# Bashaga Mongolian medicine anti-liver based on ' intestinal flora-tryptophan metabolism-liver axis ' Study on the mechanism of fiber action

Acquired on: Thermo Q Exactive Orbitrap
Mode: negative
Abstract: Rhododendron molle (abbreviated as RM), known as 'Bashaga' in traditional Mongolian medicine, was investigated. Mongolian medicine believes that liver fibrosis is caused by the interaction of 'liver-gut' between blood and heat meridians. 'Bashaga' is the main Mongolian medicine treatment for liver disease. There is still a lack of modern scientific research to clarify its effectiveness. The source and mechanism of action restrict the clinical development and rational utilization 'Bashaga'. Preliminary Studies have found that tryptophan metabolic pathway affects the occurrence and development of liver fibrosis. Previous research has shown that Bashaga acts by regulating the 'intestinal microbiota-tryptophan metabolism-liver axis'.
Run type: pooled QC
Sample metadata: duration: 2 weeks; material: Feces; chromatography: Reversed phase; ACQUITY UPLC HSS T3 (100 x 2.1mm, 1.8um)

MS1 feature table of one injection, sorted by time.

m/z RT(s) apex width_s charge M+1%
363.910 607 3.0e4 19 - -
294.831 607 2.8e4 24 - -
481.298 610 2.5e5 26 1 26
284.841 610 2.0e5 34 - -
456.161 610 1.8e5 9 - -
572.292 610 8.9e4 28 - -
507.273 610 8.5e4 19 - -
218.853 610 7.1e4 28 - -
342.872 610 5.3e4 37 - -
215.001 610 4.6e4 34 - -
219.872 610 4.5e4 17 - -
228.904 610 3.9e4 15 - -
210.821 610 3.6e4 17 - -
227.906 610 3.6e4 24 - -
433.332 612 3.4e5 9 - -
217.853 612 2.0e5 84 - -
184.915 612 1.3e5 58 - -
223.840 612 7.9e4 28 - -
125.928 612 7.6e4 15 - -
338.761 612 7.0e4 24 - -
229.915 612 6.6e4 22 - -
193.086 612 6.2e4 30 - -
306.823 612 6.1e4 26 - -
378.753 612 4.7e4 13 - -
371.861 612 4.6e4 13 - -
384.766 612 4.2e4 30 - -
314.879 612 3.5e4 17 - -
234.158 612 3.1e4 11 - -
138.019 612 2.4e4 41 - -
437.327 614 4.9e5 8 1 28
427.298 614 3.1e5 8 1 25
491.247 614 3.1e5 8 - -
382.145 614 2.4e5 6 1 20
438.120 614 1.5e5 9 - -
352.286 614 1.1e5 8 - -
116.924 614 1.0e5 19 - -
351.148 614 7.5e4 11 - -
471.348 614 6.3e4 11 - -
698.387 614 6.0e4 36 - -
129.012 614 5.6e4 13 - -
208.824 614 4.8e4 15 - -
230.901 614 4.6e4 21 - -
286.840 614 4.4e4 13 - -
575.467 614 4.3e4 15 - -
285.243 616 4.7e5 8 1 15
256.846 616 4.3e5 34 - -
571.289 616 2.7e5 30 - -
461.364 616 1.6e5 9 - -
267.928 616 1.4e5 86 - -
214.859 616 8.9e4 34 - -
760.557 616 8.7e4 13 1 58
238.835 616 7.4e4 26 - -
285.841 616 5.1e4 21 - -
199.911 616 4.4e4 17 - -
244.848 616 3.4e4 26 - -
282.847 616 3.4e4 17 - -
257.846 618 1.3e5 36 - -
293.212 618 1.2e5 11 - -
700.322 618 8.9e4 8 - -
443.316 618 6.8e4 13 - -
593.218 618 6.1e4 24 - -
441.359 618 5.5e4 11 - -
258.845 618 2.3e4 15 - -
115.915 620 1.3e5 21 - -
286.884 620 4.5e4 21 - -
129.054 620 4.0e4 11 - -
157.970 620 2.7e4 26 - -
268.779 620 2.2e4 21 - -
401.163 622 3.0e5 9 - -
422.132 622 2.8e5 6 - -
134.888 622 8.4e4 24 - -
511.278 622 4.8e4 11 - -
363.987 622 2.4e4 13 - -
389.306 624 1.4e5 9 - -
419.153 624 1.3e5 9 - -
461.327 624 1.1e5 11 - -
321.043 624 7.5e4 11 - -
509.289 624 6.1e4 24 - -
180.839 624 5.6e4 21 - -
134.851 624 5.5e4 32 - -
611.428 624 5.1e4 28 - -
149.009 624 5.0e4 19 - -
331.972 624 4.7e4 15 - -
238.931 624 2.3e4 43 - -
339.148 627 3.9e5 9 - -
150.888 627 3.2e5 11 - -
201.858 627 2.1e5 36 - -
137.023 627 1.7e5 58 - -
199.850 627 1.6e5 56 - -
495.278 627 1.5e5 26 - -
333.938 627 1.0e5 21 - -
174.886 627 9.4e4 28 - -
237.061 627 9.1e4 51 - -
295.922 627 6.8e4 51 - -
413.881 627 6.1e4 41 - -
274.885 627 5.9e4 13 - -
263.985 627 5.8e4 36 - -
265.057 627 4.4e4 17 - -
152.885 629 1.2e5 19 - -
435.348 629 1.1e5 13 - -
370.944 629 8.6e4 17 - -
401.925 629 5.2e4 34 - -
346.997 629 4.9e4 23 - -
323.909 629 4.2e4 17 - -
517.262 631 3.7e5 9 - -
566.354 631 3.3e5 6 - -
455.317 631 3.1e5 8 - -
115.915 631 2.0e5 13 - -
523.306 631 1.3e5 13 - -
507.315 631 1.2e5 28 - -
424.156 631 1.1e5 11 - -
160.934 631 9.1e4 15 - -
339.200 631 7.4e4 19 - -
395.153 633 4.9e5 11 1 25
165.018 633 4.7e5 13 - -
469.257 633 4.6e5 28 1 28
642.396 633 4.1e5 6 1 60
194.905 633 3.9e5 11 - -
279.233 633 3.6e5 6 - -
316.948 633 3.6e5 8 - -
497.294 633 3.5e5 11 1 31
195.997 633 3.2e5 19 - -
447.145 633 3.0e5 6 - -
417.337 633 2.8e5 19 - -
160.024 633 2.7e5 13 - -
181.071 633 2.6e5 30 - -
384.936 633 2.5e5 8 - -
285.967 633 2.4e5 11 - -
589.447 633 2.4e5 43 1 35
452.923 633 2.2e5 8 - -
353.954 633 2.0e5 11 - -
301.033 633 1.9e5 13 - -
121.028 633 1.7e5 19 - -
440.074 633 1.7e5 8 - -
176.842 633 1.6e5 19 - -
180.972 633 1.5e5 15 - -
396.891 633 1.5e5 11 - -
329.028 633 1.5e5 17 - -
442.071 633 1.4e5 6 - -
408.161 633 1.3e5 13 - -
328.903 633 1.3e5 8 - -
178.842 633 1.1e5 26 - -
115.886 633 1.0e5 32 - -
431.193 633 1.0e5 21 - -
115.925 633 9.9e4 13 - -
613.444 633 9.6e4 32 - -
136.025 633 9.4e4 11 - -
421.941 633 8.7e4 11 - -
259.950 633 8.0e4 26 - -
427.163 633 4.8e4 13 - -
137.009 633 4.2e4 30 - -
273.038 633 4.1e4 15 - -
610.476 633 3.7e4 17 - -
216.944 633 3.6e4 15 - -
537.244 633 3.4e4 19 - -
303.030 633 2.8e4 24 - -
138.889 635 2.0e5 19 - -
467.328 635 2.0e5 9 - -
136.897 635 1.7e5 21 - -
209.066 635 1.2e5 17 - -
543.333 635 1.1e5 15 - -
328.052 635 9.6e4 13 - -
525.288 635 8.4e4 17 - -
115.952 635 8.0e4 28 - -
469.912 635 7.1e4 9 - -
134.935 635 3.6e4 26 - -
135.897 635 3.4e4 39 - -
118.898 637 2.2e5 11 - -
115.915 637 2.0e5 34 - -
473.364 637 1.2e5 13 - -
120.895 637 1.0e5 24 - -
265.951 637 9.1e4 45 - -
356.047 637 6.9e4 19 - -
306.919 637 3.2e4 34 - -
505.375 639 3.2e5 6 - -
399.184 639 1.6e5 9 - -
418.340 639 9.6e4 17 - -
537.042 639 5.5e4 17 - -
198.933 639 4.3e4 13 - -
254.852 639 2.2e4 22 - -
433.332 642 2.8e5 6 - -
547.071 642 1.8e5 15 1 40
359.863 642 5.2e4 60 - -
342.872 642 4.0e4 9 - -
256.846 644 3.8e5 28 - -
461.363 644 1.2e5 9 - -
233.154 644 1.1e5 39 - -
445.368 644 9.8e4 13 - -
378.753 644 4.9e4 21 - -
545.293 644 4.4e4 9 - -
215.993 644 4.4e4 9 - -
341.824 644 3.5e4 13 - -
375.185 646 5.9e4 9 - -
257.856 646 5.3e4 22 - -
352.906 646 4.7e4 11 - -
282.847 646 4.1e4 17 - -
173.925 646 2.6e4 9 - -
429.173 648 2.8e5 9 - -
146.921 648 1.6e5 41 - -
202.906 648 1.2e5 26 - -
